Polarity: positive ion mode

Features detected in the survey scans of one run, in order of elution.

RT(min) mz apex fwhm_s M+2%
11.61 529.244 5.4e1 18 -
11.62 469.227 6.6e1 6 -
11.62 354.264 3.8e1 6 -
11.63 139.987 3.6e1 11 -
11.63 259.206 1.7e1 5 -
11.64 527.227 5.9e1 8 -
11.64 452.239 3.4e1 9 -
11.64 336.259 5.1e1 12 -
11.64 507.267 4.6e1 5 -
11.64 471.232 2.7e1 4 -
11.64 633.197 2.1e1 5 -
11.64 412.202 2.0e1 4 -
11.64 560.170 1.8e1 4 -
11.65 471.137 2.3e1 5 -
11.65 497.290 1.6e1 5 -
11.66 529.249 6.6e1 6 -
11.66 158.960 6.3e1 36 -
11.66 507.255 4.8e1 3 -
11.66 505.235 2.1e1 4 -
11.67 619.256 3.9e1 9 -
11.68 279.228 4.2e1 6 -
11.68 561.170 2.3e1 7 -
11.69 579.276 6.3e1 9 -
11.69 184.978 2.4e1 4 -
11.69 338.274 2.4e1 9 -
11.69 530.242 1.7e1 9 -
11.69 452.233 3.1e1 7 -
11.73 141.956 3.7e1 5 -
11.73 569.224 1.6e1 4 -
11.75 140.996 1.9e1 13 -
11.75 598.300 1.4e1 6 -
11.75 539.288 1.5e1 4 -
11.76 241.885 2.0e1 5 -
11.77 497.323 3.2e1 6 -
11.77 507.255 3.0e1 7 -
11.79 568.213 2.0e1 5 -
11.80 101.069 1.8e1 8 -
11.81 496.335 5.4e1 5 -
11.81 100.507 3.9e1 21 -
11.81 619.275 3.3e1 5 -
11.81 184.979 3.1e1 5 -
11.82 115.962 3.1e1 3 -
11.83 529.243 2.5e1 5 -
11.84 597.294 3.9e1 13 -
11.84 471.230 2.1e1 8 -
11.85 140.989 2.2e1 6 -
11.86 337.267 6.1e1 13 -
11.86 130.965 2.2e1 11 -
11.88 143.959 3.6e1 10 -
11.89 169.977 1.4e1 10 -
11.90 184.982 3.4e1 5 -
11.91 112.514 1.9e1 31 -
11.92 269.203 2.8e1 12 -
11.93 291.249 3.1e1 4 -
11.94 379.300 5.2e1 4 -
11.94 454.360 4.1e1 4 -
11.94 322.293 1.6e1 3 -
11.95 522.277 5.7e1 7 -
11.95 533.351 3.4e1 21 -
11.96 415.294 5.1e1 3 -
11.96 100.507 4.7e1 3 -
11.96 459.318 4.1e1 5 -
11.96 314.232 2.9e1 9 -
11.97 130.961 2.0e1 4 -
11.97 572.417 2.1e1 5 -
11.98 507.260 2.4e1 3 -
11.98 577.375 2.4e1 7 -
11.98 349.294 2.1e1 4 -
11.98 468.379 1.8e1 5 -
11.99 440.350 7.7e1 16 -
11.99 113.014 2.4e1 21 -
12.00 130.966 1.4e1 4 -
12.01 467.349 2.3e1 5 -
12.02 379.303 7.6e1 5 -
12.02 115.964 2.8e1 22 -
12.02 424.341 2.7e1 8 -
12.03 423.322 4.3e1 13 -
12.03 579.271 3.3e1 7 -
12.03 467.342 2.5e1 5 -
12.03 223.987 1.4e1 6 -
12.04 184.980 4.0e1 11 -
12.04 291.245 3.9e1 8 -
12.06 397.338 1.6e1 4 -
12.07 141.956 4.0e1 4 -
12.08 424.349 3.0e1 4 -
12.09 380.319 4.8e1 9 -
12.09 327.247 4.4e1 9 -
12.09 529.253 2.4e1 2 -
12.10 396.324 5.2e1 8 -
12.11 158.959 6.5e1 14 -
12.11 269.200 2.5e1 3 -
12.11 349.297 2.3e1 4 -
12.11 100.008 1.5e1 10 -
12.12 402.287 5.7e1 11 -
12.12 410.340 3.3e1 4 -
12.12 572.427 2.0e1 8 -
12.12 485.377 2.0e1 7 -
12.13 579.284 3.6e1 8 -
12.13 115.961 3.0e1 11 -
12.13 460.316 1.9e1 6 -
12.14 371.270 7.8e1 18 -
12.14 184.985 3.2e1 3 -
12.14 322.287 1.6e1 6 -
12.15 467.342 2.0e1 7 -
12.16 446.319 3.7e1 6 -
12.16 534.357 1.5e1 2 -
12.17 139.985 5.2e1 41 -
12.19 358.262 5.5e1 20 -
12.19 141.964 5.5e1 6 -
12.19 380.326 4.3e1 8 -
12.19 423.326 4.0e1 6 -
12.19 314.237 2.0e1 6 -
12.19 489.325 6.6e1 4 -
12.19 410.340 3.8e1 3 -
12.19 405.256 1.5e1 7 -
12.20 484.381 5.4e1 2 -
12.20 184.980 3.6e1 3 -
12.21 379.297 6.9e1 5 -
12.21 518.314 3.2e1 11 -
12.21 579.287 3.0e1 6 -
12.21 503.341 2.0e1 6 -
12.21 223.988 1.4e1 3 -
12.22 327.246 6.0e1 15 -
12.22 523.351 5.7e1 6 -
12.22 158.963 5.2e1 3 -
12.22 366.313 3.2e1 2 -
12.22 112.515 2.5e1 30 -
12.22 372.271 1.7e1 4 -
12.22 130.964 1.7e1 4 -
12.23 186.963 4.1e1 4 -
12.23 336.289 4.1e1 5 -
12.23 182.959 2.8e1 9 -
12.23 416.308 2.5e1 7 -
12.23 165.987 1.8e1 7 -
12.24 349.294 2.7e1 3 -
12.24 142.988 1.6e1 7 -
12.26 140.994 2.6e1 9 -
12.27 141.959 4.3e1 4 -
12.28 371.274 6.6e1 4 -
12.29 415.292 5.6e1 4 -
12.30 523.344 5.7e1 5 -
12.30 277.180 3.2e1 5 -
12.30 165.983 2.1e1 3 -
12.30 305.261 1.6e1 8 -
12.30 113.963 4.2e1 53 -
12.30 128.949 2.9e1 6 -
12.32 117.958 1.5e1 13 -
12.33 518.319 3.2e1 7 -
12.33 115.965 2.4e1 4 -
12.34 137.964 1.8e1 5 -
12.36 143.955 3.0e1 4 -
12.36 140.950 1.5e1 8 -
12.38 115.961 3.1e1 4 -
12.38 449.290 1.7e1 7 -
12.39 113.011 2.1e1 4 -
12.39 142.994 1.4e1 5 -
12.40 371.272 4.4e1 7 -
12.40 241.883 2.6e1 4 -
12.40 223.984 1.8e1 8 -
12.41 556.429 1.8e1 4 -
12.42 111.518 4.4e1 45 -
12.42 243.879 1.6e1 4 -
12.43 165.986 2.1e1 6 -
12.43 517.369 2.0e1 4 -
12.46 141.957 5.6e1 8 -
12.46 158.958 4.7e1 6 -
12.47 110.015 3.2e1 19 -
12.47 115.961 2.6e1 7 -
12.47 113.014 2.3e1 17 -
12.49 186.981 3.2e1 4 -
12.49 243.886 2.2e1 4 -
12.49 480.298 1.7e1 5 -
12.50 130.963 1.5e1 14 -
12.51 523.343 5.3e1 4 -
12.51 182.966 3.6e1 10 -
12.51 100.009 1.8e1 17 -
12.53 182.962 4.0e1 15 -
12.53 117.956 1.4e1 3 -
12.54 112.511 1.9e1 4 -
12.55 157.081 1.7e1 9 -
12.55 223.990 1.4e1 4 -
12.56 301.138 3.7e1 9 -
12.57 523.355 4.8e1 4 -
12.57 143.958 4.1e1 28 -
12.58 141.961 5.8e1 5 -
12.59 149.022 2.9e1 11 -
12.59 512.407 2.4e1 7 -
12.59 156.990 1.5e1 5 -
12.61 112.518 2.7e1 2 -
12.61 165.982 2.0e1 13 -
12.62 184.981 4.9e1 11 -
12.62 301.139 4.5e1 6 -
12.62 474.337 2.0e1 8 -
12.62 157.084 1.5e1 4 -
12.63 451.361 1.5e1 3 -
12.64 223.984 2.4e1 5 -
12.65 128.951 2.2e1 4 -
12.65 451.361 1.5e1 3 -
12.66 130.966 1.4e1 12 -
12.67 115.965 3.5e1 2 -
12.68 523.354 3.7e1 3 -
12.68 158.956 5.0e1 9 -
12.69 112.515 2.9e1 15 -
12.69 128.948 2.0e1 5 -
12.70 474.341 2.1e1 3 -
12.71 139.985 6.9e1 40 -
12.71 149.025 1.6e1 5 -
12.72 141.956 4.0e1 4 -
12.72 140.991 3.1e1 18 -
12.72 512.406 2.5e1 8 -
12.72 223.991 2.4e1 3 -
12.72 241.880 1.9e1 4 -
12.73 141.963 5.9e1 10 -
12.73 111.518 3.9e1 5 -
12.73 468.379 2.8e1 9 -
12.73 243.879 2.0e1 17 -
12.73 363.312 1.6e1 2 -
12.74 115.964 2.9e1 6 -
12.76 491.273 2.4e1 3 -
12.76 335.249 1.6e1 3 -
12.77 473.336 7.8e1 11 -
12.78 113.014 2.1e1 7 -
12.79 182.960 3.7e1 10 -
12.80 115.960 2.6e1 13 -
12.81 140.953 2.1e1 6 -
12.82 531.261 4.9e1 7 -
12.82 184.984 4.5e1 13 -
12.83 157.079 2.2e1 3 -
12.84 335.257 2.2e1 7 -
12.84 338.272 3.2e1 9 -
12.84 517.354 2.3e1 5 -
12.85 451.354 1.4e1 4 -
12.86 165.979 2.3e1 5 -
12.86 424.358 1.9e1 7 -
12.88 509.276 4.5e1 23 -
12.90 100.007 1.8e1 10 -
12.91 113.960 3.0e1 4 -
12.91 407.326 2.1e1 7 -
12.91 340.358 2.0e1 4 -
12.92 517.370 3.0e1 4 -
12.92 128.951 1.9e1 15 -
12.93 158.958 3.7e1 9 -
12.93 154.965 2.3e1 6 -
12.94 385.286 7.3e1 16 -
12.95 157.083 2.2e1 7 -
12.95 532.263 1.9e1 9 -
12.98 531.258 5.2e1 3 -
12.98 338.267 3.2e1 3 -
12.98 243.880 2.0e1 5 -
12.98 140.949 1.7e1 5 -
12.99 184.985 4.6e1 7 -
12.99 491.267 2.3e1 11 -
13.00 241.884 3.1e1 4 -
13.00 141.986 3.0e1 5 -
13.00 619.438 1.4e1 6 -
13.01 565.209 1.9e1 4 -
13.01 335.260 1.6e1 3 -
13.02 145.951 2.2e1 5 -
13.02 154.967 2.0e1 5 -
13.03 143.955 4.2e1 6 -
13.05 531.264 5.1e1 9 -
13.06 182.964 4.1e1 5 -
13.06 100.013 2.0e1 11 -
13.06 532.250 1.7e1 5 -
13.07 182.960 4.3e1 13 -
13.07 243.883 2.6e1 6 -
13.07 619.429 1.4e1 6 -
13.08 895.491 3.0e1 10 -
13.08 101.071 1.7e1 11 -
13.09 873.500 1.5e1 6 -
13.09 491.273 1.5e1 5 -
13.10 184.982 5.4e1 10 -
13.10 435.244 2.2e1 5 -
13.10 137.962 1.8e1 4 -
13.10 341.355 1.5e1 4 -
13.11 341.262 4.4e1 5 -
13.11 115.963 3.2e1 14 -
13.11 263.232 1.9e1 8 -
13.12 619.429 1.4e1 6 -
13.12 140.993 3.5e1 9 -
13.12 154.964 2.1e1 3 -
13.13 158.958 3.1e1 9 -
13.15 165.988 2.3e1 3 -
13.17 139.986 7.7e1 29 -
13.17 297.233 1.4e1 8 -
13.18 141.955 3.9e1 8 -
13.19 417.232 4.7e1 16 -
13.20 112.514 2.9e1 16 -
13.20 419.261 1.5e1 9 -
13.21 165.980 1.8e1 3 -
13.22 340.350 5.1e1 26 -
13.23 340.355 4.3e1 5 -
13.23 531.375 2.7e1 3 -
13.23 418.232 1.4e1 4 -
13.25 457.226 5.8e1 18 -
13.25 154.964 1.9e1 8 -
13.25 570.455 1.4e1 6 -
13.26 290.604 1.9e1 5 -
13.27 145.951 2.5e1 4 -
13.27 138.971 1.7e1 10 -
13.28 466.258 3.3e1 4 -
13.28 487.354 2.9e1 9 -
13.28 385.287 1.4e1 5 -
13.28 417.232 4.7e1 16 -
13.29 341.365 1.4e1 9 -
13.30 338.268 3.3e1 15 -
13.30 527.236 2.1e1 3 -
13.30 100.009 1.9e1 14 -
13.31 531.371 3.3e1 3 -
13.31 145.957 2.0e1 4 -
13.31 965.523 1.8e1 5 -
13.32 100.506 6.6e1 96 -
13.32 540.178 2.1e1 4 -
13.32 639.107 1.6e1 10 -
13.33 483.263 5.4e1 7 -
13.33 115.966 2.6e1 4 -
13.34 182.965 4.0e1 3 -
13.34 536.175 2.4e1 7 -
13.36 312.257 7.9e1 9 -
13.36 965.505 2.2e1 5 -
13.36 531.261 1.6e1 4 -
13.36 137.958 1.5e1 5 -
13.36 117.958 1.4e1 9 -
13.37 302.973 4.1e1 7 -
13.37 541.174 3.6e1 9 -
13.39 483.270 6.1e1 3 -
13.39 487.347 4.2e1 13 -
13.39 158.961 3.0e1 8 -
13.39 154.969 2.3e1 4 -
13.39 101.071 2.0e1 2 -
13.39 271.088 1.9e1 4 -
13.39 125.967 1.6e1 5 -
13.39 112.515 2.8e1 5 -
13.40 457.219 3.4e1 4 -
13.40 448.246 3.2e1 11 -
13.40 578.185 2.6e1 6 -
13.41 186.971 2.8e1 4 -
13.42 243.884 3.1e1 5 -
13.43 270.090 4.4e1 8 -
13.43 541.167 4.2e1 5 -
13.43 527.214 2.1e1 4 -
13.44 506.250 5.6e1 11 -
13.44 965.525 2.6e1 4 -
13.45 186.975 2.6e1 10 -
13.45 223.983 2.5e1 7 -
13.45 473.261 1.6e1 5 -
13.46 138.967 1.6e1 5 -
13.46 511.235 1.4e1 4 -
13.47 182.955 3.1e1 7 -
13.47 527.225 2.1e1 8 -
13.48 448.251 3.0e1 7 -
13.48 304.972 2.4e1 7 -
13.48 966.509 1.4e1 4 -
13.49 141.954 2.9e1 6 -
13.49 536.170 2.8e1 5 -
13.49 507.253 1.6e1 7 -
13.49 284.904 1.6e1 8 -
13.49 100.007 1.4e1 5 -
13.50 182.962 4.4e1 13 -
13.50 537.184 2.8e1 5 -
13.50 457.220 2.8e1 6 -
13.51 987.493 1.5e1 8 -
13.52 112.515 2.6e1 6 -
13.53 443.335 3.7e1 7 -
13.53 101.068 1.8e1 9 -
13.54 443.323 3.0e1 11 -
13.54 578.186 2.9e1 5 -
13.54 484.274 2.0e1 4 -
13.56 506.244 6.4e1 7 -
13.56 417.234 3.8e1 6 -
13.56 158.960 2.9e1 8 -
13.56 100.010 1.8e1 18 -
13.56 184.982 5.5e1 24 -
13.56 536.185 2.2e1 3 -
13.56 304.968 2.1e1 3 -
13.57 143.957 5.6e1 59 -
13.57 473.257 1.7e1 4 -
13.58 110.014 2.5e1 14 -
13.59 223.985 2.7e1 8 -
13.59 165.983 2.5e1 5 -
13.59 338.274 1.9e1 5 -
13.60 341.259 1.5e1 8 -
13.61 140.991 4.2e1 14 -
13.61 270.090 4.1e1 6 -
13.61 965.522 3.0e1 14 -
13.61 101.065 1.6e1 4 -
13.61 154.969 2.5e1 4 -
13.62 302.973 4.7e1 15 -
13.62 536.165 2.5e1 3 -
13.62 509.266 1.6e1 3 -
13.63 337.265 5.4e1 3 -
13.63 457.226 2.9e1 14 -
13.63 137.972 1.5e1 6 -
13.64 271.090 2.3e1 4 -
13.64 336.317 2.1e1 9 -
13.64 484.267 2.0e1 4 -
13.65 966.520 2.2e1 3 -
13.66 115.960 2.7e1 4 -
13.66 101.071 2.5e1 9 -
13.66 509.284 2.0e1 5 -
